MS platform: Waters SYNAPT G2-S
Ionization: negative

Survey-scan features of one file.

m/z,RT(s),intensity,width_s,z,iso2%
306.916,38,9.1e2,12,-,-
180.911,38,8.1e2,49,-,-
530.857,38,7.4e2,20,-,-
331.087,42,5.7e2,40,-,-
180.032,54,6.7e2,20,-,-
168.889,59,1.1e3,15,-,-
391.961,59,1.0e3,17,-,-
283.959,59,1.0e3,12,-,-
270.826,59,8.3e2,20,-,-
196.884,59,6.9e2,20,-,-
417.941,59,6.6e2,17,-,-
289.934,59,6.4e2,20,-,-
473.905,59,5.5e2,32,-,-
319.886,59,4.2e2,17,-,-
162.893,59,2.3e2,25,-,-
292.955,63,1.1e3,28,-,-
354.929,63,9.6e2,17,-,-
187.023,63,6.9e2,23,-,-
155.951,63,3.6e2,20,-,-
419.088,66,1.0e3,20,-,-
194.959,66,9.0e2,24,-,-
423.027,66,7.8e2,17,-,-
325.013,66,7.1e2,20,-,-
287.073,66,4.2e2,32,-,-
155.057,71,8.6e2,28,-,-
203.996,71,8.6e2,57,-,-
119.050,71,7.9e2,17,-,-
479.041,71,4.4e2,15,-,-
396.048,71,3.5e2,15,-,-
440.085,74,9.7e2,17,-,-
404.024,74,6.4e2,17,-,-
446.025,79,4.1e2,32,-,-
174.955,83,1.1e3,28,-,-
183.026,83,7.8e2,16,-,-
215.052,88,1.1e3,20,-,-
335.060,91,3.5e2,23,-,-
145.930,94,1.1e3,28,-,-
439.011,94,1.1e3,23,-,-
311.034,94,9.9e2,23,-,-
184.060,94,5.5e2,20,-,-
